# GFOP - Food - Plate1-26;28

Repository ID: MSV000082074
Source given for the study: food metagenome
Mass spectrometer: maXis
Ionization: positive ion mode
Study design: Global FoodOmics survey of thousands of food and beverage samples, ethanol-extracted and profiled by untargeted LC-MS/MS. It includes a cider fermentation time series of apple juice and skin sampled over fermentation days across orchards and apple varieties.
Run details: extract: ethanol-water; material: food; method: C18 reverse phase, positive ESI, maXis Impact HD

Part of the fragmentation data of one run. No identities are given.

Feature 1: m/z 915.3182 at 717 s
+ [0-10%]: m/z 577.388, 99.083, 664.458, 635.432, 913.661, 117.096, 866.614, 175.137, 496.345, 548.871, 438.301, 853.614, 490.327, 467.324, 635.934, 606.410, 157.127
+++ [40-100%]: m/z 915.318

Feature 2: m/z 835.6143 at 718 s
++ [10-40%]: m/z 518.359, 175.138, 117.093, 496.344, 547.374, 489.333, 525.368, 460.315, 402.267, 438.298, 737.522
+++ [40-100%]: m/z 831.823, 832.075, 431.292, 576.397, 798.309, 831.573, 467.323

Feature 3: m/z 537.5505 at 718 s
+ [0-10%]: m/z 300.316, 537.550, 284.289
++ [10-40%]: m/z 299.313, 283.289, 281.302
+++ [40-100%]: m/z 282.287

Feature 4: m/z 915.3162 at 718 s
+ [0-10%]: m/z 548.373, 467.320, 438.301, 606.415, 913.651, 99.083, 461.301, 496.342, 795.564, 157.127, 577.898, 911.654, 664.456, 175.140, 803.237, 117.094, 912.371
+++ [40-100%]: m/z 915.315

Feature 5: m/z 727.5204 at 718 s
+ [0-10%]: m/z 417.269, 685.454, 642.438, 533.360, 475.820, 117.094, 725.084
++ [10-40%]: m/z 725.755, 726.005, 725.689, 692.489, 725.895, 691.987, 692.239, 496.344
+++ [40-100%]: m/z 725.256, 725.501, 725.003

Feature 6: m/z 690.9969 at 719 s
+++ [40-100%]: m/z 687.488, 467.320, 438.300, 490.330, 409.278, 554.390, 380.256, 687.828, 496.339, 403.260, 496.849, 664.457, 461.307, 438.798, 175.139, 525.361, 612.426, 577.392

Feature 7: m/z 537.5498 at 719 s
+ [0-10%]: m/z 300.315, 537.552, 284.296
++ [10-40%]: m/z 299.314, 283.289, 281.302
+++ [40-100%]: m/z 282.287

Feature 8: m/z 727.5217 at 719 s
++ [10-40%]: m/z 726.010, 692.237, 725.702, 713.997, 519.343, 475.320, 714.496, 591.395, 691.981, 555.880, 598.410, 685.451, 725.100, 453.309
+++ [40-100%]: m/z 725.505, 725.256, 725.002, 725.761

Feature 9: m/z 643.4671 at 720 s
+++ [40-100%]: m/z 467.320, 640.432, 598.411, 424.276, 583.407, 525.366, 540.368, 511.354, 438.295, 641.442, 453.299, 366.242, 371.253, 395.260, 409.277, 482.323, 496.336, 540.877

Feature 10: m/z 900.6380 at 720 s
+ [0-10%]: m/z 851.609, 555.382, 851.945, 175.138, 117.094, 157.126, 613.425, 186.130, 526.357, 852.279, 525.366, 497.338, 584.397, 679.477, 496.342, 671.461, 438.304
+++ [40-100%]: m/z 900.641

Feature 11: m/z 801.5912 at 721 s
++ [10-40%]: m/z 438.301, 496.345, 467.323, 409.275, 554.384, 525.364, 467.823, 795.565, 175.138, 380.257, 447.307, 525.870, 389.263
+++ [40-100%]: m/z 798.554, 798.304, 798.805, 798.053, 799.057

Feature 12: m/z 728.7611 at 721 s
+ [0-10%]: m/z 725.756, 725.702, 692.486, 692.234, 726.010, 714.238, 533.358, 403.256, 175.135, 714.503, 475.322, 692.732, 432.277, 446.301, 526.352
++ [10-40%]: m/z 725.503, 725.255
+++ [40-100%]: m/z 728.760

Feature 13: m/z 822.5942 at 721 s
+ [0-10%]: m/z 409.278, 438.301, 802.902, 554.388, 525.366, 467.322, 467.826, 803.582, 795.564, 784.042
++ [10-40%]: m/z 820.822, 820.069, 821.072, 803.243, 496.344
+++ [40-100%]: m/z 822.590, 820.569, 820.318

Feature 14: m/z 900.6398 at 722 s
+ [0-10%]: m/z 851.944, 117.094, 157.127, 99.083, 175.136, 613.420, 851.604, 526.363, 555.377, 613.923, 852.273, 410.269, 438.297, 467.323, 898.989, 584.403, 447.305
+++ [40-100%]: m/z 900.640

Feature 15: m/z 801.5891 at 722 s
++ [10-40%]: m/z 799.057, 496.342, 438.300, 467.321, 525.364, 409.279, 554.388, 795.565, 505.346, 583.411, 525.871, 467.823, 762.030, 175.139
+++ [40-100%]: m/z 798.303, 798.556, 798.807, 798.056

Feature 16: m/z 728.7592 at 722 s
+ [0-10%]: m/z 725.755, 692.484, 475.322, 533.361, 117.094, 620.426, 388.254, 591.404, 504.340, 714.496, 726.010, 692.234, 468.311, 685.466, 691.983
++ [10-40%]: m/z 725.498, 725.255
+++ [40-100%]: m/z 728.759

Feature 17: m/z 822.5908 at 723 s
+ [0-10%]: m/z 496.344, 525.365, 467.322, 409.277, 802.908, 583.409, 554.389, 175.137, 505.348, 438.803, 447.302
++ [10-40%]: m/z 820.320, 820.569, 820.820, 820.068, 821.075, 438.301
+++ [40-100%]: m/z 822.590

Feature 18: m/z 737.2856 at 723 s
+++ [40-100%]: m/z 175.137, 554.386, 489.336, 482.328, 417.275, 467.315, 606.417, 692.740, 431.291, 679.480, 438.297, 460.310, 511.348, 465.313, 117.091, 389.257, 555.881, 692.486

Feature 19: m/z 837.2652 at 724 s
+ [0-10%]: m/z 460.313, 518.359, 525.366, 467.320, 496.341, 489.334, 547.381, 402.271, 518.860, 431.291, 438.296, 409.278, 583.407, 117.094, 380.258, 99.083, 576.401
+++ [40-100%]: m/z 837.266

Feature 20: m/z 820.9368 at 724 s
+++ [40-100%]: m/z 467.321, 438.302, 496.346, 554.385, 409.276, 525.362, 117.093, 175.138, 583.409, 447.307, 621.438, 525.872, 233.181, 679.479, 795.567, 737.517, 157.123, 380.253

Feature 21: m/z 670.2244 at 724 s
+ [0-10%]: m/z 467.325, 504.343, 496.344, 533.366, 591.910, 175.133, 621.436, 380.255, 475.321, 117.095, 525.366, 554.391, 460.312, 583.404, 563.389, 447.306, 186.128
+++ [40-100%]: m/z 670.220

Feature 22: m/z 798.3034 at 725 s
+ [0-10%]: m/z 679.473
++ [10-40%]: m/z 467.323, 409.277, 438.301, 496.343, 794.800, 795.563, 525.365, 554.390, 117.093, 795.050, 496.846, 175.138, 795.296, 447.306, 389.258, 467.823
+++ [40-100%]: m/z 798.305

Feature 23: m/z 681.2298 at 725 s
+ [0-10%]: m/z 409.277, 438.297, 525.361, 496.343, 583.405, 613.424, 554.388, 380.256, 497.334, 526.356, 554.888, 621.435, 468.314, 439.292, 447.308, 117.093, 467.322
+++ [40-100%]: m/z 681.227

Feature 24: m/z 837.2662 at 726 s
+ [0-10%]: m/z 460.315, 467.322, 525.364, 496.344, 518.359, 117.094, 438.302, 547.380, 489.335, 431.293, 576.397, 554.388, 583.404, 798.557, 380.257, 583.909, 467.820
+++ [40-100%]: m/z 837.266

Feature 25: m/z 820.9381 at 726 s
+++ [40-100%]: m/z 496.343, 525.370, 438.300, 554.389, 467.322, 447.304, 496.842, 795.565, 117.094, 583.410, 505.346, 175.137, 409.280, 612.428, 554.890, 525.868, 380.258, 737.523

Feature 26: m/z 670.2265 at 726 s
+ [0-10%]: m/z 438.300, 504.334, 496.346, 467.819, 117.094, 233.182, 562.386, 591.407, 525.376, 460.312, 612.428, 417.273, 175.137, 446.300, 540.365, 554.891
++ [10-40%]: m/z 467.324
+++ [40-100%]: m/z 670.222

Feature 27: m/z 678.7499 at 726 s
++ [10-40%]: m/z 584.405, 496.844, 389.262, 583.910, 621.434
+++ [40-100%]: m/z 467.321, 409.279, 438.299, 496.342, 410.269, 583.414, 439.289, 525.362, 497.338, 526.362, 555.380, 380.259, 468.310

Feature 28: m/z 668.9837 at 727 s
+++ [40-100%]: m/z 117.094, 525.370, 380.254, 496.339, 351.237, 467.325, 583.410, 505.348, 175.140, 438.306, 447.301, 621.438, 533.359, 388.250, 554.887, 554.385, 547.374, 389.266

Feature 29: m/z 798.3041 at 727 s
+ [0-10%]: m/z 795.561, 795.297, 762.027, 761.783, 447.303, 233.180, 761.538, 737.514, 117.093
++ [10-40%]: m/z 467.320, 438.301, 794.800, 496.342, 525.362, 795.053, 409.283, 554.383
+++ [40-100%]: m/z 798.306

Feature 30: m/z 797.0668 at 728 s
+++ [40-100%]: m/z 794.802, 467.321, 525.364, 496.343, 438.301, 795.052, 186.128, 233.182, 117.094, 795.565, 794.554, 496.847, 505.342, 175.138, 554.385, 389.258, 409.280, 99.083

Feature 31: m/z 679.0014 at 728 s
+++ [40-100%]: m/z 525.366, 409.276, 554.382, 555.381, 468.311, 439.293, 467.317, 583.410, 496.340, 438.301, 380.257, 554.883, 447.308, 497.334, 467.822, 584.396, 641.451, 410.271

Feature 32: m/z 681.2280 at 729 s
+ [0-10%]: m/z 409.277, 496.343, 525.363, 467.321, 555.379, 526.354, 410.272, 679.479, 583.405, 438.296, 525.868, 613.422, 468.317, 642.449, 497.336, 584.401, 380.254
+++ [40-100%]: m/z 681.227

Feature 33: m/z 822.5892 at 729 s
+ [0-10%]: m/z 467.322, 820.568, 525.365, 438.298, 496.344, 409.278, 583.407, 554.385, 820.819, 820.068, 612.429, 554.888, 467.824, 525.867, 496.844, 737.523
++ [10-40%]: m/z 820.317
+++ [40-100%]: m/z 822.589

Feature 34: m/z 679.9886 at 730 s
+++ [40-100%]: m/z 467.322, 496.340, 555.382, 409.276, 438.303, 497.335, 554.384, 410.271, 525.361, 380.256, 642.437, 678.465, 612.426, 613.417, 439.291, 584.402, 117.094, 447.303

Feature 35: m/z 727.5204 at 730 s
+++ [40-100%]: m/z 555.379, 725.502, 583.410, 533.357, 115.079, 175.138, 635.428, 554.385, 692.479, 417.276, 99.086, 505.330, 117.095, 525.363, 725.244, 447.298, 526.355, 496.347

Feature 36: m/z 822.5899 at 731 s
+ [0-10%]: m/z 467.323, 496.344, 438.300, 525.365, 820.320, 554.386, 820.571, 583.407, 409.277, 820.820, 820.067, 795.563, 612.429, 525.867, 467.822, 438.799, 380.255
+++ [40-100%]: m/z 822.589

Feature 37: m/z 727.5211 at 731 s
++ [10-40%]: m/z 497.328, 725.694, 505.333, 562.871, 700.495
+++ [40-100%]: m/z 725.498, 175.137, 554.381, 117.092, 562.384, 511.353, 548.368, 691.981, 504.343, 431.288, 489.329, 490.328, 438.298

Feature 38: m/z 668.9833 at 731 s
+++ [40-100%]: m/z 554.385, 496.343, 417.278, 525.364, 620.431, 438.304, 446.296, 467.320, 563.385, 496.844, 612.437, 175.137, 409.778, 117.094, 554.885, 504.337, 562.376, 533.367

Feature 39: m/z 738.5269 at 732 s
+++ [40-100%]: m/z 438.300, 525.366, 554.384, 409.274, 117.094, 496.342, 467.322, 583.410, 525.868, 389.260, 393.216, 175.138, 496.843, 614.410, 431.293, 612.426, 498.325, 556.370

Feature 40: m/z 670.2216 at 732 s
+ [0-10%]: m/z 496.340, 438.303, 467.316, 525.362, 554.384, 438.804, 562.384, 533.362, 117.093, 504.345, 525.867, 554.888, 409.277, 380.256, 612.429, 467.820, 431.295
+++ [40-100%]: m/z 670.220

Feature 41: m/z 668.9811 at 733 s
+++ [40-100%]: m/z 525.362, 496.344, 409.277, 554.389, 475.318, 467.317, 438.796, 533.363, 117.095, 612.432, 380.252, 388.253, 417.275, 438.298, 496.850, 518.359, 591.404, 446.296

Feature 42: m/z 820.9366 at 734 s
++ [10-40%]: m/z 795.566
+++ [40-100%]: m/z 496.342, 467.321, 438.302, 409.278, 525.365, 583.408, 554.388, 380.255, 496.845, 612.428, 467.825, 525.864, 447.306, 737.523, 438.800, 621.436, 505.348

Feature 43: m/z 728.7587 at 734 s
+ [0-10%]: m/z 489.333, 447.294, 467.320, 409.277, 525.365, 117.094, 554.884, 679.465, 650.440, 621.420, 540.371, 709.489, 496.344, 583.413, 438.299, 389.256, 598.418
+++ [40-100%]: m/z 728.757

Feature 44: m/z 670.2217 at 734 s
+ [0-10%]: m/z 467.320, 496.343, 438.301, 446.297, 525.363, 409.278, 562.384, 591.405, 583.414, 460.312, 402.269, 554.385, 525.869, 547.382, 475.318, 612.431, 533.362
+++ [40-100%]: m/z 670.222

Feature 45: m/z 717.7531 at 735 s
+ [0-10%]: m/z 714.497, 395.261, 475.319, 482.326, 620.428, 504.339, 562.384, 670.476, 715.493, 679.477, 439.284, 157.124, 175.139, 497.340, 598.415, 714.250, 117.093
+++ [40-100%]: m/z 717.752

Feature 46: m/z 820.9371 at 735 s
+++ [40-100%]: m/z 525.365, 496.342, 438.300, 467.321, 554.387, 409.278, 583.407, 380.256, 467.822, 525.869, 554.888, 447.306, 795.568, 737.526, 438.802, 679.478, 612.431, 117.094

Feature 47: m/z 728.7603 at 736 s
+ [0-10%]: m/z 496.339, 409.278, 679.473, 438.298, 554.384, 117.094, 467.318, 725.502, 621.430, 525.363, 99.084, 591.406, 533.361, 175.137, 583.413, 447.293, 438.802
+++ [40-100%]: m/z 728.758

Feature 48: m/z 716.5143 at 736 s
+++ [40-100%]: m/z 714.244, 496.342, 569.391, 482.328, 714.507, 388.255, 439.291, 533.355, 627.443, 570.393, 117.094, 613.428, 175.134, 99.082, 504.342, 525.366, 410.267, 424.279

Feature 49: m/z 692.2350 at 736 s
+ [0-10%]: m/z 690.269, 438.303, 496.345, 467.322, 690.470, 689.870, 606.412, 409.276, 690.669, 583.409, 635.431, 690.066, 612.930, 577.394, 525.366, 403.760, 117.093
+++ [40-100%]: m/z 692.235

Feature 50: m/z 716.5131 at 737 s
+++ [40-100%]: m/z 562.381, 525.364, 424.288, 627.438, 388.254, 714.002, 117.094, 681.467, 598.414, 591.398, 496.342, 467.316, 518.346, 504.342, 475.323, 157.125, 583.403, 714.742

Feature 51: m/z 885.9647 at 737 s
+ [0-10%]: m/z 837.601, 837.264, 446.298, 467.321, 533.362, 649.452, 475.323, 157.126, 117.094, 591.406, 562.383, 438.300, 562.888, 175.138, 186.132, 233.181, 496.341
+++ [40-100%]: m/z 885.964

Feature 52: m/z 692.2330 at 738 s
+ [0-10%]: m/z 690.072, 577.394, 690.468, 438.294, 548.368, 467.322, 490.327, 525.364, 689.871, 432.278, 447.296, 431.286, 403.260, 554.387, 409.272, 583.411
++ [10-40%]: m/z 690.268
+++ [40-100%]: m/z 692.234

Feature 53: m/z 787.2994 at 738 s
+ [0-10%]: m/z 750.768, 783.793, 784.044, 783.537, 751.028, 117.093, 784.546, 504.343, 233.183, 649.450, 751.276, 541.359, 729.004, 750.521, 175.137, 585.394, 679.469
+++ [40-100%]: m/z 787.299

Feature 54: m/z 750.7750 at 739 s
+ [0-10%]: m/z 467.321, 554.382, 525.363, 438.300, 496.345, 409.277, 612.432, 554.889, 117.095, 491.313, 727.460, 583.407, 437.245, 509.339, 438.797, 665.445, 583.917
+++ [40-100%]: m/z 750.772

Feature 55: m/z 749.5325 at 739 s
+++ [40-100%]: m/z 729.006, 496.342, 409.278, 612.431, 467.320, 525.364, 438.298, 554.385, 380.258, 729.513, 496.844, 525.863, 583.910, 729.256, 728.753, 554.886, 467.818, 437.245

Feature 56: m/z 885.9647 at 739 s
+ [0-10%]: m/z 562.384, 438.300, 533.360, 175.138, 475.318, 117.094, 504.340, 417.274, 591.404, 836.933, 837.263, 446.297, 583.409, 505.347, 679.474, 525.866, 837.601
+++ [40-100%]: m/z 885.963

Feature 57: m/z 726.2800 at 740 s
+++ [40-100%]: m/z 525.362, 467.323, 438.300, 409.273, 554.384, 621.417, 496.841, 612.428, 505.330, 117.094, 447.296, 496.344, 563.385, 438.801, 489.331, 380.255, 679.473, 233.179

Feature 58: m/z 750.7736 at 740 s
+ [0-10%]: m/z 496.345, 554.388, 525.366, 467.320, 438.300, 467.822, 409.275, 612.430, 496.841, 583.908, 380.256, 727.470, 175.137, 669.415, 563.393, 612.930, 520.336
+++ [40-100%]: m/z 750.773

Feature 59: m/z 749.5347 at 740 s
+++ [40-100%]: m/z 729.012, 438.299, 525.366, 409.277, 496.342, 467.319, 729.258, 728.760, 117.093, 612.430, 520.335, 583.410, 554.382, 433.271, 496.844, 717.505, 727.464, 737.521

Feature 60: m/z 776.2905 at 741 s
+ [0-10%]: m/z 739.763, 773.537, 739.513, 740.271, 117.094, 761.779, 233.181, 729.010, 475.315, 555.375, 599.908, 483.312
++ [10-40%]: m/z 773.038, 772.783, 773.288, 740.014, 772.537
+++ [40-100%]: m/z 776.291

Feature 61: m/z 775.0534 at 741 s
++ [10-40%]: m/z 773.536, 739.519, 117.094, 649.447, 761.535, 99.083, 519.351, 606.416, 555.377, 233.180, 525.364, 642.443
+++ [40-100%]: m/z 772.788, 773.039, 772.533, 739.767, 773.288, 740.017

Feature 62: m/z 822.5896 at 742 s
+ [0-10%]: m/z 467.320, 496.343, 525.364, 438.300, 554.386, 409.277, 583.408, 525.867, 496.845, 795.567, 820.568, 467.824, 380.256, 554.887, 737.524, 583.911, 612.431
+++ [40-100%]: m/z 822.589

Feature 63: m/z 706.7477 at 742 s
+ [0-10%]: m/z 703.490, 692.480, 526.367, 133.088, 467.331, 482.325, 554.384, 569.390, 591.398, 519.344, 438.301, 409.281, 482.830, 115.079, 453.304, 540.376
++ [10-40%]: m/z 703.239
+++ [40-100%]: m/z 706.745

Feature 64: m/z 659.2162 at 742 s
+ [0-10%]: m/z 554.390, 409.271, 438.803, 540.868, 496.342, 540.373, 511.346, 482.317, 467.322, 424.281, 108.087, 569.396, 583.397, 525.380, 389.265, 447.298, 641.453
+++ [40-100%]: m/z 659.214

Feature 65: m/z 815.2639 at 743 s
++ [10-40%]: m/z 641.453, 389.262, 447.304, 621.438
+++ [40-100%]: m/z 467.322, 496.344, 438.298, 525.366, 409.279, 554.387, 175.137, 583.408, 117.094, 380.256, 737.521, 505.350, 496.847, 563.390

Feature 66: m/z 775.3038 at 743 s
++ [10-40%]: m/z 526.349, 592.400, 490.326, 475.320, 233.182, 417.272, 570.382, 740.265
+++ [40-100%]: m/z 772.536, 773.041, 772.785, 739.771, 773.541, 739.514, 117.094, 740.017, 773.284, 175.137

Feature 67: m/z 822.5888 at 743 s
+ [0-10%]: m/z 496.343, 467.320, 525.365, 438.299, 409.277, 554.384, 583.407, 525.865, 737.523, 496.846, 380.256, 467.823, 820.568, 612.429, 820.315, 795.564, 554.886
+++ [40-100%]: m/z 822.588

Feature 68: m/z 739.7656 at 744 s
+ [0-10%]: m/z 525.361, 496.343, 554.383, 409.278, 438.297, 380.258, 583.409, 467.320, 525.866, 641.453, 672.450, 467.823, 393.221, 612.428, 679.474, 527.346, 737.509
+++ [40-100%]: m/z 739.764

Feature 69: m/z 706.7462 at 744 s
+ [0-10%]: m/z 117.095, 175.136, 504.342, 496.341, 490.325, 438.299, 467.319, 692.488, 583.400, 678.467, 475.315, 447.305, 591.410, 395.263, 525.362, 409.277, 591.904
+++ [40-100%]: m/z 706.744

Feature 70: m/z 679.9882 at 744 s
+++ [40-100%]: m/z 496.341, 525.366, 380.256, 467.321, 438.296, 678.463, 526.358, 409.276, 439.292, 584.400, 613.417, 555.380, 612.430, 468.815, 671.460, 497.335, 468.316, 447.308

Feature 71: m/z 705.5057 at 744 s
+++ [40-100%]: m/z 703.487, 703.235, 525.365, 453.305, 496.335, 447.303, 548.363, 439.295, 117.095, 669.977, 670.470, 584.400, 577.386, 702.980, 489.331, 417.278, 679.486, 424.280

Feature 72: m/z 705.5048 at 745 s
+++ [40-100%]: m/z 703.747, 438.295, 496.347, 669.971, 703.244, 117.095, 703.494, 409.273, 620.927, 467.318, 489.334, 562.381, 519.348, 424.277, 525.866, 115.081, 569.383, 345.219

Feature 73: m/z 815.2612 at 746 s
++ [10-40%]: m/z 175.137, 795.560
+++ [40-100%]: m/z 438.298, 467.319, 496.344, 525.363, 554.386, 409.277, 447.303, 583.407, 380.254, 117.093, 496.844, 612.429, 505.345, 525.866, 467.822, 554.889

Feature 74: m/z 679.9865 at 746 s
+++ [40-100%]: m/z 380.255, 439.292, 496.343, 555.375, 467.321, 678.468, 409.273, 438.299, 496.838, 447.297, 468.307, 525.361, 410.267, 381.244, 554.386, 641.454, 497.324, 642.439
